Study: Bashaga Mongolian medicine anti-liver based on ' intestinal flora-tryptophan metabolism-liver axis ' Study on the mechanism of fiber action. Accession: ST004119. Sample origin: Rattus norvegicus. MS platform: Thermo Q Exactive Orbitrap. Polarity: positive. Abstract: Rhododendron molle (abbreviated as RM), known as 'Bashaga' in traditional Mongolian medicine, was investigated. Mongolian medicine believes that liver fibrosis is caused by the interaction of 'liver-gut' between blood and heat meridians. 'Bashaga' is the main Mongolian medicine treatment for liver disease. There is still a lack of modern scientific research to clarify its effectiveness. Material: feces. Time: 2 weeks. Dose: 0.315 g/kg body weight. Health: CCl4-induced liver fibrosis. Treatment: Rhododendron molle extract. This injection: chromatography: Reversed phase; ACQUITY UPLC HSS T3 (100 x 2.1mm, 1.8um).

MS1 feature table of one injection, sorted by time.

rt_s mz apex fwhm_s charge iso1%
477 419.3524 2.2e5 13 - -
477 573.3169 2.2e5 17 - -
477 495.3082 2.1e5 28 - -
477 166.9908 2.1e5 48 - -
477 117.9598 2.1e5 22 - -
477 412.2326 2.1e5 100 - -
477 689.4002 2.0e5 89 - -
477 457.2550 2.0e5 41 - -
477 112.9671 2.0e5 44 - -
477 226.0120 1.9e5 20 - -
479 454.3890 2.6e6 9 - -
479 344.3522 1.2e6 11 - -
479 413.3049 6.5e5 15 1 33
479 369.3151 4.3e5 20 - -
479 398.3136 2.6e5 20 - -
479 432.3173 2.6e5 28 - -
479 387.2531 2.4e5 9 - -
479 327.2317 2.3e5 30 - -
481 387.2893 1.7e6 9 - -
481 421.3098 1.5e6 9 1 29
481 369.2788 9.8e5 9 - -
481 485.3254 9.6e5 11 1 32
481 467.3151 9.1e5 11 - -
481 581.4385 7.9e5 9 - -
481 559.4567 6.8e5 9 - -
481 130.1642 1.8e5 28 - -
483 481.3289 8.2e5 17 - -
483 471.3465 7.8e5 13 1 30
483 431.2792 5.4e5 9 - -
483 447.3469 4.7e5 26 - -
483 502.2901 4.2e5 9 - -
483 233.1536 2.5e5 17 - -
486 313.2735 2.0e6 9 - -
486 543.2911 8.4e5 17 1 29
486 295.2630 7.3e5 9 - -
486 460.2796 6.3e5 9 - -
486 565.2727 3.3e5 19 - -
486 373.2374 2.6e5 9 - -
486 140.9513 1.9e5 41 - -
488 355.2630 2.1e6 13 - -
